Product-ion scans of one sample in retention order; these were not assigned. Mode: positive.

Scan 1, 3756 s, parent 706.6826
{"peaks": [[184.073, 999], [264.269, 34]]}

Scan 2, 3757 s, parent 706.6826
{"peaks": [[184.163, 41], [255.209, 99], [367.374, 54], [381.300, 75], [500.347, 48], [579.394, 36], [580.530, 999], [581.940, 35], [660.816, 88], [688.453, 82]]}

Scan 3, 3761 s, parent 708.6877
{"peaks": [[146.982, 65], [150.168, 58], [184.073, 999], [185.077, 226], [186.077, 76], [495.265, 147], [551.327, 77], [566.910, 57], [574.363, 54], [611.932, 61]]}

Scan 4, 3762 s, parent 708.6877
{"peaks": [[184.111, 428], [563.651, 143], [581.391, 272], [582.466, 203], [648.518, 210], [663.567, 626], [667.370, 276], [672.366, 172], [690.598, 484], [691.596, 999]]}

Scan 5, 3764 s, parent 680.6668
{"peaks": [[141.861, 490], [164.066, 403], [184.072, 999], [242.162, 390], [247.997, 427], [253.819, 495], [269.994, 412], [283.925, 434], [415.221, 407], [433.173, 469]]}

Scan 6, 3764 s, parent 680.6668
{"peaks": [[311.374, 118], [369.673, 114], [381.237, 122], [439.409, 152], [575.632, 176], [583.396, 145], [620.540, 314], [622.479, 174], [662.590, 999], [663.608, 761]]}

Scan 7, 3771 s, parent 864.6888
{"peaks": [[184.029, 108], [498.407, 38], [538.027, 34], [681.593, 213], [805.643, 999], [806.344, 116]]}

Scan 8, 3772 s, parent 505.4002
{"peaks": [[253.006, 928], [280.964, 546], [305.306, 999], [333.345, 655], [363.110, 259], [397.185, 284], [441.281, 586], [488.943, 594], [492.229, 342], [499.167, 391]]}

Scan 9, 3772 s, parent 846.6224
{"peaks": [[146.982, 229], [184.073, 999], [185.077, 56], [186.077, 41], [641.586, 69], [663.567, 191], [787.561, 237]]}

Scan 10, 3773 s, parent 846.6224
{"peaks": [[524.297, 36], [661.891, 33], [663.649, 33], [723.380, 72], [748.523, 58], [787.697, 999], [846.626, 255]]}

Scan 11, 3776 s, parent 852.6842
{"peaks": [[183.978, 999], [185.047, 61], [669.708, 31], [711.661, 253], [793.696, 151], [852.692, 134]]}

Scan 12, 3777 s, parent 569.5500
{"peaks": [[265.148, 446], [303.883, 358], [385.263, 616], [430.183, 291], [483.276, 999], [486.280, 461], [528.580, 601], [541.359, 431], [551.669, 725], [557.180, 535]]}

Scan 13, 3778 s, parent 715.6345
{"peaks": [[184.115, 99], [377.310, 182], [630.393, 97], [655.440, 307], [656.473, 865], [657.376, 330], [671.623, 136], [697.538, 999], [698.580, 388], [699.775, 92]]}

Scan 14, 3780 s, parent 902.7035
{"peaks": [[183.970, 442], [492.388, 91], [603.402, 66], [761.693, 313], [842.772, 82], [843.660, 349], [858.261, 61], [875.380, 70], [884.567, 249], [902.691, 999]]}

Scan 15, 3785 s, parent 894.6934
{"peaks": [[184.008, 891], [464.497, 539], [490.492, 486], [528.232, 537], [615.225, 534], [628.512, 474], [771.535, 492], [796.769, 503], [851.556, 703], [876.878, 999]]}

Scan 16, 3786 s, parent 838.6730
{"peaks": [[183.954, 86], [655.632, 114], [778.748, 49], [779.621, 999], [780.631, 37]]}

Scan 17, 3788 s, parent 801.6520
{"peaks": [[183.966, 634], [184.963, 125], [186.052, 38], [661.626, 999], [662.436, 50], [784.669, 48]]}

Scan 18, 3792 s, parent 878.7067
{"peaks": [[183.958, 486], [695.019, 102], [695.646, 361], [737.695, 150], [796.473, 86], [819.686, 775], [820.547, 149], [860.773, 203], [869.343, 100], [878.719, 999]]}

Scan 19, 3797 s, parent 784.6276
{"peaks": [[184.075, 84], [392.325, 60], [601.671, 35], [725.550, 999]]}

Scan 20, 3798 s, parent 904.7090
{"peaks": [[184.046, 361], [185.060, 137], [658.617, 60], [721.674, 175], [763.601, 58], [844.014, 97], [845.620, 624], [846.684, 66], [886.569, 233], [904.703, 999]]}

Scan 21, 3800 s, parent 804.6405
{"peaks": [[184.074, 508], [635.474, 141], [663.687, 361], [680.740, 999], [706.575, 102], [708.498, 155], [745.521, 292], [761.678, 193], [780.776, 118], [786.730, 312]]}

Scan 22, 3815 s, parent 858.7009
{"peaks": [[183.987, 999], [185.025, 132], [474.360, 416], [673.709, 395], [717.688, 177], [799.557, 196], [815.715, 385], [816.748, 97], [837.772, 98], [840.789, 299]]}

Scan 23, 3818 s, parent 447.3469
{"peaks": [[149.006, 71], [183.177, 72], [289.204, 999], [307.321, 201], [387.275, 80], [402.275, 126], [415.399, 94], [428.382, 65], [429.404, 141], [439.091, 110]]}

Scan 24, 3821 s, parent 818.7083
{"peaks": [[125.000, 31], [184.073, 999], [185.077, 279], [186.077, 169]]}

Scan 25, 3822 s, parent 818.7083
{"peaks": [[183.985, 999], [184.981, 351], [185.993, 210], [187.129, 34], [633.672, 102], [720.508, 35], [759.538, 445], [800.707, 378]]}

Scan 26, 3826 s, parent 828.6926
{"peaks": [[184.019, 999], [184.929, 149], [392.327, 39], [518.632, 38], [588.837, 38], [687.729, 247], [768.567, 44], [769.909, 55], [798.779, 75], [810.835, 69]]}

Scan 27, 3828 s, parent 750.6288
{"peaks": [[183.993, 999], [185.074, 232], [186.056, 63], [465.462, 34], [626.603, 55]]}

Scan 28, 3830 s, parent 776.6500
{"peaks": [[184.097, 999], [185.107, 263], [186.157, 112], [262.258, 39], [407.430, 42], [432.281, 50], [492.715, 130], [538.470, 105], [585.504, 97], [605.805, 100]]}

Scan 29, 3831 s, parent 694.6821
{"peaks": [[97.978, 38], [155.825, 37], [184.073, 999], [185.076, 285], [186.078, 91], [300.295, 41], [309.280, 102], [311.294, 161], [327.175, 37], [676.662, 56]]}

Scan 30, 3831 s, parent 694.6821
{"peaks": [[184.086, 456], [185.027, 169], [186.032, 81], [309.267, 194], [311.190, 442], [636.770, 114], [642.183, 83], [650.467, 84], [676.712, 999], [677.609, 219]]}

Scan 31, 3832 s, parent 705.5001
{"peaks": [[184.073, 224], [327.078, 321], [453.218, 765], [579.359, 999], [705.500, 669]]}

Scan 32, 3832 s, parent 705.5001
{"peaks": [[453.247, 104], [579.427, 999]]}

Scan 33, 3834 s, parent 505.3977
{"peaks": [[154.948, 418], [352.976, 402], [379.140, 512], [430.145, 426], [446.294, 999], [447.316, 309], [448.957, 239], [487.651, 290]]}

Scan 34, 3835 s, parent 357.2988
{"peaks": [[109.063, 45], [115.039, 999], [115.151, 44], [133.879, 47], [255.215, 128], [268.996, 50], [283.945, 47], [285.011, 71], [287.007, 224], [335.207, 49]]}

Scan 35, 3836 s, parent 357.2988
{"peaks": [[193.162, 280], [219.229, 704], [258.891, 469], [269.163, 715], [279.294, 296], [292.691, 223], [314.228, 728], [315.060, 999], [322.123, 518], [339.847, 515]]}

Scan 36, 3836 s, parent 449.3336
{"peaks": [[132.997, 130], [339.277, 121], [389.258, 130], [390.804, 237], [407.361, 172], [417.768, 124], [419.516, 376], [431.399, 999], [432.776, 133], [447.291, 176]]}

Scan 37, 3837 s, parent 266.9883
{"peaks": [[169.006, 335], [203.240, 93], [207.150, 148], [211.137, 210], [221.163, 84], [225.149, 123], [231.199, 175], [239.266, 240], [249.120, 999], [250.082, 91]]}

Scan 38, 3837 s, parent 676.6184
{"peaks": [[95.086, 45], [109.101, 43], [184.073, 129], [264.269, 47], [280.263, 76], [292.300, 143], [310.310, 314], [328.321, 75], [640.638, 73], [658.649, 999]]}

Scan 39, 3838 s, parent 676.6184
{"peaks": [[149.029, 243], [226.129, 396], [288.878, 276], [321.286, 428], [564.411, 558], [612.620, 870], [651.702, 999], [658.792, 423], [667.839, 546], [670.273, 506]]}

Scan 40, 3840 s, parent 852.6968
{"peaks": [[183.981, 668], [711.657, 999], [793.641, 101], [809.689, 36]]}

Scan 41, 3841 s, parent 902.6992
{"peaks": [[183.973, 999], [592.583, 62], [719.689, 70], [761.682, 37], [841.974, 47], [842.687, 279], [843.627, 604], [884.816, 36]]}

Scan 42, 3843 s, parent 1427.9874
{"peaks": [[727.814, 256], [801.621, 275], [861.642, 579], [892.969, 395], [1017.008, 327], [1256.218, 314], [1275.848, 351], [1383.116, 802], [1397.734, 324], [1410.349, 999]]}

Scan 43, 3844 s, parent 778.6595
{"peaks": [[184.073, 999], [185.077, 240], [186.078, 94], [654.615, 173]]}

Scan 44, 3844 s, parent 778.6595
{"peaks": [[183.980, 571], [185.007, 153], [185.990, 72], [392.376, 32], [654.636, 999]]}

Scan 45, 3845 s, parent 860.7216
{"peaks": [[184.102, 170], [573.437, 155], [677.712, 427], [782.950, 189], [801.638, 999], [802.615, 379], [830.521, 224], [842.741, 365], [843.705, 268], [851.228, 407]]}

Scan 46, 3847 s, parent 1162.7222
{"peaks": [[490.372, 668], [600.371, 657], [613.578, 749], [639.826, 699], [910.380, 760], [978.750, 645], [1119.151, 635], [1120.334, 999], [1135.738, 776], [1145.072, 938]]}

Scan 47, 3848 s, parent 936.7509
{"peaks": [[633.502, 80], [635.476, 56], [637.449, 999], [638.463, 316], [639.337, 114], [795.608, 49], [876.623, 699], [877.723, 238], [918.685, 235], [919.538, 78]]}

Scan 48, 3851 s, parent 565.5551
{"peaks": [[127.075, 142], [141.129, 170], [155.069, 214], [169.132, 257], [183.146, 197], [197.188, 211], [253.197, 390], [291.264, 442], [297.284, 350], [309.249, 999]]}

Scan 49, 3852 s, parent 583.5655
{"peaks": [[314.252, 115], [332.284, 126], [399.429, 248], [401.092, 152], [457.171, 129], [458.460, 164], [497.039, 184], [539.276, 176], [565.509, 999], [576.161, 218]]}

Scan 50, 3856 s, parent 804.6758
{"peaks": [[184.008, 999], [185.014, 270], [186.137, 131]]}

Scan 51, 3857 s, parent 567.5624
{"peaks": [[169.155, 287], [183.161, 287], [253.139, 435], [254.260, 438], [291.282, 310], [292.271, 473], [297.248, 251], [309.280, 588], [310.263, 999], [311.370, 351]]}

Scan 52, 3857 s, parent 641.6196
{"peaks": [[197.152, 676], [269.339, 459], [297.288, 999], [331.261, 360], [341.336, 626], [353.265, 933], [377.143, 382], [427.229, 480], [489.565, 396], [558.376, 349]]}

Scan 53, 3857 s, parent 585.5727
{"peaks": [[399.399, 96], [423.751, 175], [429.318, 116], [435.452, 92], [439.287, 82], [473.028, 97], [517.311, 118], [542.507, 89], [567.586, 999], [568.583, 257]]}

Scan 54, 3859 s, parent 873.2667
{"peaks": [[184.073, 999], [185.076, 160], [206.216, 61], [274.969, 159], [291.193, 63], [633.444, 74], [699.227, 71], [779.147, 61], [841.236, 65]]}

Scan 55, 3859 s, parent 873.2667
{"peaks": [[184.120, 160], [492.543, 88], [505.238, 74], [599.581, 278], [688.747, 313], [790.711, 246], [813.692, 999], [814.762, 416], [855.126, 77], [855.884, 99]]}

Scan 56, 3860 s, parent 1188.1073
{"peaks": [[613.372, 258], [781.646, 334], [861.928, 248], [926.734, 407], [980.916, 427], [1021.103, 357], [1042.135, 285], [1054.785, 999], [1092.214, 280], [1131.699, 406]]}

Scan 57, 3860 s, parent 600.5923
{"peaks": [[133.081, 465], [177.044, 328], [182.207, 324], [263.203, 751], [265.248, 999], [319.307, 932], [320.251, 418], [321.382, 298], [487.414, 298], [527.161, 318]]}

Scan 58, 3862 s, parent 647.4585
{"peaks": [[347.157, 22], [385.219, 35], [441.312, 333], [591.427, 103], [647.463, 999]]}

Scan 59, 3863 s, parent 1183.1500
{"peaks": [[390.050, 144], [520.551, 138], [589.532, 136], [686.848, 197], [710.334, 116], [848.611, 167], [891.786, 125], [1123.176, 423], [1165.085, 999], [1166.115, 192]]}

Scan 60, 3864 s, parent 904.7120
{"peaks": [[184.031, 999], [492.457, 63], [520.466, 61], [709.707, 62], [710.569, 289], [711.408, 89], [721.739, 110], [844.911, 116], [845.755, 248], [887.762, 59]]}

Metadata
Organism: Homo sapiens
Mass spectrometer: LTQ Orbitrap Velos
Extract: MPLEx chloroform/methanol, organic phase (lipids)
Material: cultured lung cells, lipid extract
Treatment: mock infection
Method: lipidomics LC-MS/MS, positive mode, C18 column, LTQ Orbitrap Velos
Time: 7 h
Strain: Calu-3
Title: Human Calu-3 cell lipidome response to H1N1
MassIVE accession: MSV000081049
